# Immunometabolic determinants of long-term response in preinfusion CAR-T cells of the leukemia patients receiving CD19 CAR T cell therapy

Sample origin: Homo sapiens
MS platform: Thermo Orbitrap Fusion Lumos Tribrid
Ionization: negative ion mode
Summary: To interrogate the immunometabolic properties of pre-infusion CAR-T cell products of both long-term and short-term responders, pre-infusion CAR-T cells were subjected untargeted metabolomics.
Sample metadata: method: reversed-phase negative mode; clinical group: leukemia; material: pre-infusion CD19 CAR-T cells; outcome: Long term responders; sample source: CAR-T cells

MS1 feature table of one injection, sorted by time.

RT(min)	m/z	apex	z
8.76	615.008	1.2e5	-
8.76	161.046	6.4e4	-
8.76	557.044	6.2e4	-
8.77	520.986	8.2e4	-
8.77	542.990	7.0e4	-
8.78	613.031	1.1e5	-
8.78	583.021	7.8e4	-
8.78	127.015	5.7e4	-
8.79	202.112	2.8e5	-
8.79	579.028	1.9e5	-
8.79	633.037	1.3e5	-
8.79	267.007	9.1e4	-
8.79	428.980	7.7e4	-
8.79	596.998	7.2e4	-
8.79	493.050	6.1e4	-
8.79	611.072	5.4e4	-
8.79	421.029	5.3e4	-
8.80	339.201	1.6e5	-
8.80	621.039	7.3e4	-
8.80	544.986	7.2e4	-
8.80	328.986	6.2e4	-
8.80	173.004	5.4e4	-
8.81	665.044	8.6e4	-
8.81	202.144	8.5e4	-
8.81	611.013	7.9e4	-
8.81	378.984	7.6e4	-
8.81	574.995	7.1e4	-
8.81	255.006	6.8e4	-
8.81	126.905	6.1e4	-
8.82	643.042	1.2e5	-
8.82	675.049	1.1e5	-
8.82	742.541	7.2e4	-
8.82	744.556	7.2e4	-
8.82	417.036	6.0e4	-
8.83	621.018	8.1e4	-
8.83	647.015	7.9e4	-
8.83	576.991	5.7e4	-
8.84	637.011	8.2e4	-
8.84	409.030	7.8e4	-
8.84	282.982	7.6e4	-
8.84	853.580	7.6e4	-
8.84	194.925	7.4e4	-
8.84	625.051	7.4e4	-
8.84	305.024	6.7e4	-
8.84	461.044	6.4e4	-
8.84	497.061	5.9e4	-
8.84	507.046	4.6e4	-
8.85	327.255	2.1e5	-
8.85	575.015	1.2e5	-
8.85	647.053	7.2e4	-
8.85	421.030	5.6e4	-
8.85	453.035	5.6e4	-
8.85	356.980	5.0e4	-
8.86	609.018	9.8e4	-
8.86	366.984	7.0e4	-
8.87	828.575	1.3e5	-
8.88	129.937	8.3e4	-
8.91	202.118	1.2e5	-
8.91	679.058	6.3e4	-
8.92	201.908	9.5e4	-
8.92	623.014	7.8e4	-
8.92	528.274	7.0e4	-
8.92	725.044	6.8e4	-
8.92	609.038	6.2e4	-
8.92	231.006	6.1e4	-
8.93	715.040	6.7e4	-
8.93	256.847	6.2e4	-
8.93	265.010	6.2e4	-
8.93	659.014	5.7e4	-
8.93	407.032	4.8e4	-
8.95	581.005	8.9e4	-
8.95	645.038	7.8e4	-
8.95	593.005	7.1e4	-
8.95	525.056	6.8e4	-
8.95	254.988	6.3e4	-
8.95	530.989	6.1e4	-
8.95	368.979	5.5e4	-
8.96	808.312	1.9e5	-
8.96	202.123	1.0e5	-
8.96	631.021	9.5e4	-
8.96	250.995	8.0e4	-
8.96	748.529	6.7e4	-
8.96	402.984	6.6e4	-
8.96	486.983	5.4e4	-
8.96	202.049	2.5e5	-
8.96	131.035	6.4e4	-
8.98	609.018	7.1e4	-
8.98	460.987	6.2e4	-
8.98	831.597	1.7e5	-
8.98	313.239	1.1e5	-
8.98	851.566	9.0e4	-
8.98	767.543	7.1e4	-
8.98	575.054	7.0e4	-
8.98	742.541	6.3e4	-
8.98	232.985	6.0e4	-
8.98	178.994	5.8e4	-
8.98	441.037	5.3e4	-
8.99	679.022	7.8e4	-
8.99	589.012	6.8e4	-
8.99	248.997	6.6e4	-
8.99	625.012	6.6e4	-
8.99	307.019	5.6e4	-
9.00	202.044	2.5e5	-
9.00	748.570	8.3e4	-
9.00	697.048	7.3e4	-
9.00	192.990	7.3e4	-
9.00	391.020	6.9e4	-
9.00	639.029	6.6e4	-
9.00	515.034	5.7e4	-
9.00	244.984	5.4e4	-
9.00	337.030	5.4e4	-
9.01	595.022	1.0e5	-
9.01	621.018	6.0e4	-
9.01	366.984	5.3e4	-
9.04	373.145	6.0e4	-
9.04	531.047	4.5e4	-
9.05	223.001	7.0e4	-
9.06	390.985	5.6e4	-
9.07	266.989	6.2e4	-
9.07	118.933	4.6e4	-
9.08	625.051	7.3e4	-
9.08	503.035	6.9e4	-
9.08	455.034	4.7e4	-
9.08	452.981	4.4e4	-
9.09	178.292	3.0e5	-
9.09	187.942	7.7e4	-
9.09	661.069	4.8e4	-
9.10	201.352	2.3e5	-
9.10	202.809	2.1e5	-
9.10	808.313	2.0e5	-
9.10	201.073	8.2e4	-
9.10	199.023	6.8e4	-
9.10	429.037	5.8e4	-
9.10	256.847	5.6e4	-
9.10	487.040	5.0e4	-
9.10	171.008	4.9e4	-
9.11	201.682	2.7e5	-
9.11	683.034	8.2e4	-
9.11	615.009	7.2e4	-
9.11	486.984	4.6e4	-
9.12	111.020	4.8e4	-
9.14	126.905	5.6e4	-
9.14	122.025	5.3e4	-
9.14	495.046	4.8e4	-
9.14	675.048	4.8e4	-
9.14	138.020	4.6e4	-
9.15	766.541	1.8e5	-
9.15	854.592	8.4e4	-
9.15	236.996	7.4e4	-
9.15	202.251	6.7e4	-
9.15	282.982	6.3e4	-
9.15	369.037	5.0e4	-
9.15	573.038	5.0e4	-
9.15	553.032	4.9e4	-
9.15	525.056	4.7e4	-
9.16	178.292	2.5e5	-
9.16	377.023	6.7e4	-
9.16	549.038	6.6e4	-
9.16	613.031	5.9e4	-
9.16	208.984	5.7e4	-
9.16	461.044	4.7e4	-
9.18	806.585	8.4e4	-
9.19	423.026	7.0e4	-
9.19	417.036	6.9e4	-
9.19	242.987	6.5e4	-
9.19	589.012	6.1e4	-
9.19	202.992	5.7e4	-
9.19	383.032	5.7e4	-
9.19	258.982	5.4e4	-
9.19	201.000	4.6e4	-
9.20	201.999	1.4e5	-
9.22	742.541	5.1e4	-
9.22	494.991	4.4e4	-
9.24	299.260	1.0e5	-
9.24	192.990	7.1e4	-
9.24	715.041	6.1e4	-
9.24	201.681	1.9e5	-
9.24	725.045	6.6e4	-
9.24	621.039	5.6e4	-
9.24	292.985	5.4e4	-
9.24	367.198	5.4e4	-
9.25	409.030	5.2e4	-
9.25	356.980	4.6e4	-
9.27	202.040	3.2e5	-
9.27	202.031	1.9e5	-
9.27	202.116	1.7e5	-
9.27	202.124	1.1e5	-
9.27	201.909	6.4e4	-
9.27	853.581	6.3e4	-
9.27	575.055	4.4e4	-
9.28	378.984	5.4e4	-
9.28	729.056	5.2e4	-
9.28	128.997	5.2e4	-
9.28	230.988	4.7e4	-
9.29	746.515	1.2e5	1
9.29	764.526	1.0e5	-
9.29	665.043	9.5e4	-
9.29	767.544	8.5e4	-
9.29	679.024	7.6e4	-
9.29	748.571	7.4e4	-
